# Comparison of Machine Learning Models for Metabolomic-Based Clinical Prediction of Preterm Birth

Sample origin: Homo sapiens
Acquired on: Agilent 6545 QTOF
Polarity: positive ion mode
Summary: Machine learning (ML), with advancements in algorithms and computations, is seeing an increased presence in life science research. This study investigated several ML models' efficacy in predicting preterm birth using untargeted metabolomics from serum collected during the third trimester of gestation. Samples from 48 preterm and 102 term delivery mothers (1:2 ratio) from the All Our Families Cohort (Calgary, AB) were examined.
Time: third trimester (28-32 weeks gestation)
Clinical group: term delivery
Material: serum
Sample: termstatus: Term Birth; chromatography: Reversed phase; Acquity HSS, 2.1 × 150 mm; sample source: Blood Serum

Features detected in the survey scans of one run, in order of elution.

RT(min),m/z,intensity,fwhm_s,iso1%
5.59,563.198,6.4e2,4,-
5.60,565.196,4.7e2,5,-
5.60,719.444,4.5e2,9,-
5.60,235.154,1.8e3,6,-
5.60,197.115,1.5e3,5,-
5.61,223.130,1.3e3,20,-
5.61,345.188,9.2e2,5,-
5.62,249.109,2.4e3,9,17
5.62,205.083,1.0e3,10,-
5.62,351.111,4.5e2,3,-
5.62,267.120,1.1e3,13,-
5.62,245.174,8.6e2,3,-
5.62,321.130,6.1e2,11,-
5.62,444.315,5.8e2,10,-
5.62,307.151,5.3e2,17,-
5.63,271.115,3.2e3,4,-
5.63,221.078,1.6e3,3,-
5.63,235.093,1.5e3,5,-
5.63,208.130,9.9e2,5,-
5.63,293.135,7.3e2,7,-
5.63,217.082,6.9e2,3,-
5.64,188.000,3.5e3,4,8
5.64,191.128,2.7e3,3,-
5.64,292.070,1.5e3,4,-
5.64,465.200,1.2e3,3,-
5.64,202.112,9.3e2,3,-
5.64,136.056,9.3e2,4,-
5.64,117.091,9.1e2,3,-
5.64,611.360,8.5e2,7,-
5.64,434.159,8.3e2,3,-
5.64,281.099,7.1e2,6,-
5.64,238.142,5.5e2,3,-
5.64,109.101,5.0e2,18,-
5.64,223.049,4.8e2,2,-
5.64,99.080,1.9e3,4,-
5.64,218.087,1.4e3,3,-
5.64,156.068,9.6e2,4,-
5.64,71.085,7.8e2,4,-
5.64,291.051,5.9e2,3,-
5.64,112.990,5.6e2,4,-
5.64,311.145,5.4e2,10,-
5.65,172.028,1.3e3,4,-
5.65,161.065,1.1e3,5,-
5.66,144.982,1.3e3,73,-
5.66,419.224,1.0e3,9,-
5.66,275.101,3.3e3,3,-
5.66,142.122,9.3e2,6,-
5.66,167.117,6.0e2,5,-
5.67,177.088,1.9e3,4,-
5.67,186.221,9.3e2,4,-
5.67,234.111,5.7e2,4,-
5.67,184.206,4.9e2,4,-
5.68,235.130,5.6e2,4,-
5.69,164.104,4.5e2,4,-
5.69,128.106,8.6e2,3,-
5.71,239.162,7.9e2,14,-
5.71,181.120,7.2e2,4,-
5.71,488.342,5.6e2,7,-
5.71,123.091,4.5e2,18,-
5.72,207.159,1.5e3,3,-
5.72,267.156,5.9e2,5,-
5.72,494.300,1.1e3,8,-
5.73,333.144,2.4e3,4,18
5.73,192.065,6.5e2,3,-
5.73,247.153,5.1e2,3,-
5.73,88.509,4.9e2,10,-
5.73,152.059,4.8e2,3,-
5.75,491.159,4.5e2,6,-
5.76,489.161,6.2e2,5,-
5.76,151.070,1.3e3,3,-
5.77,153.127,1.6e3,3,-
5.77,253.141,1.4e3,6,-
5.77,463.250,1.0e3,8,-
5.77,315.176,1.0e3,5,-
5.77,355.125,8.8e2,4,-
5.77,184.081,4.6e2,3,-
5.77,227.164,7.8e2,3,-
5.77,309.226,6.4e2,7,-
5.77,135.117,5.7e2,3,-
5.78,98.984,2.9e3,3,-
5.78,210.111,1.6e3,3,-
5.78,103.955,5.1e2,58,-
5.78,263.185,4.9e2,3,-
5.78,250.165,4.6e2,4,-
5.78,195.099,1.2e3,5,-
5.78,263.125,5.5e2,23,-
5.79,155.047,5.9e2,3,-
5.80,238.142,6.0e2,4,-
5.81,200.128,1.4e3,3,-
5.81,265.104,1.3e3,3,-
5.81,309.129,6.3e2,4,-
5.82,274.141,2.3e3,4,20
5.82,249.109,1.8e3,3,-
5.82,538.326,9.5e2,9,-
5.82,301.161,8.0e2,8,-
5.82,314.231,7.3e2,2,-
5.82,359.008,5.9e2,3,-
5.82,327.177,5.3e2,5,-
5.82,507.276,5.0e2,4,-
5.82,206.115,4.5e2,5,-
5.82,241.141,2.4e3,4,-
5.82,269.098,7.8e2,5,-
5.82,300.216,6.4e2,4,-
5.83,246.130,1.0e3,4,-
5.83,251.088,5.6e2,8,-
5.83,302.156,5.1e2,5,-
5.83,225.110,4.8e2,9,-
5.83,341.190,5.2e2,4,-
5.84,311.146,1.4e3,5,28
5.84,360.057,1.0e3,3,-
5.84,301.139,9.1e2,3,-
5.84,334.137,5.7e2,5,-
5.84,231.106,5.2e2,3,-
5.84,220.086,4.9e2,4,-
5.84,186.005,4.7e2,5,-
5.84,259.101,4.6e2,5,-
5.84,533.187,4.5e2,3,-
5.85,291.052,3.5e3,4,-
5.85,313.147,2.6e3,4,36
5.85,321.121,2.6e3,4,16
5.85,223.049,1.8e3,4,-
5.85,281.097,1.8e3,4,-
5.85,219.089,1.5e3,4,-
5.85,332.120,7.3e2,4,-
5.85,203.110,6.6e2,4,-
5.85,312.648,6.4e2,3,-
5.85,333.038,5.0e2,3,-
5.85,425.212,3.2e3,3,16
5.85,202.113,2.7e3,5,34
5.85,343.067,2.2e3,5,13
5.85,297.062,1.7e3,4,-
5.85,229.075,1.6e3,5,-
5.85,117.091,1.4e3,4,-
5.85,217.589,1.3e3,4,-
5.85,263.057,1.2e3,3,-
5.85,324.134,1.0e3,4,-
5.85,345.157,8.8e2,4,-
5.85,245.047,7.9e2,4,-
5.85,131.929,6.1e2,4,-
5.85,327.143,6.0e2,6,-
5.85,217.088,5.8e2,5,-
5.86,212.098,2.8e3,5,22
5.86,419.194,2.0e3,4,22
5.86,71.085,1.6e3,7,-
5.86,107.966,1.0e3,4,-
5.86,155.038,9.6e2,4,-
5.86,403.228,8.5e2,5,-
5.86,456.140,7.1e2,3,-
5.86,432.163,5.9e2,3,-
5.86,469.192,5.7e2,3,-
5.86,189.050,5.1e2,2,-
5.86,140.068,4.8e2,9,-
5.86,377.046,4.5e2,4,-
5.86,331.617,6.0e2,4,-
5.87,582.352,6.7e2,8,-
5.87,203.065,5.0e2,2,-
5.88,235.092,1.7e3,8,-
5.88,375.234,3.5e3,8,16
5.88,241.104,9.5e2,4,-
5.88,112.990,7.1e2,9,-
5.89,136.056,1.5e3,9,-
5.89,196.131,8.7e2,4,-
5.89,290.045,8.1e2,9,-
5.89,253.103,5.1e2,9,-
5.89,329.193,3.1e3,6,18
5.89,263.130,5.2e2,3,-
5.90,581.349,2.6e3,8,-
5.90,161.065,1.5e3,9,-
5.90,172.028,1.5e3,9,-
5.90,359.008,7.9e2,3,-
5.91,123.080,1.7e3,4,-
5.91,156.068,1.5e3,9,-
5.91,237.109,1.3e3,6,-
5.91,219.098,7.0e2,11,-
5.91,465.247,6.1e2,3,-
5.92,285.130,6.3e2,3,-
5.92,181.122,6.1e2,5,-
5.92,355.126,1.3e3,3,-
5.92,156.138,1.3e3,3,-
5.92,161.097,4.8e2,4,-
5.93,251.125,1.3e3,9,-
5.93,301.117,4.6e2,2,-
5.93,229.141,1.6e3,4,-
5.93,279.156,7.9e2,8,-
5.93,551.302,5.5e2,8,-
5.94,179.104,8.8e2,4,-
5.95,374.214,2.2e3,5,-
5.95,233.078,1.9e3,3,-
5.95,273.167,1.1e3,4,-
5.96,223.130,3.3e3,4,-
5.96,625.375,1.8e3,8,25
5.96,223.093,5.3e2,10,-
5.96,152.016,5.2e2,4,-
5.96,169.086,4.5e2,4,-
5.97,327.176,7.8e2,4,-
5.97,195.099,1.1e3,3,-
5.97,289.141,8.0e2,5,-
5.98,139.112,8.8e2,4,-
5.98,277.141,8.0e2,6,-
5.99,287.182,2.1e3,5,13
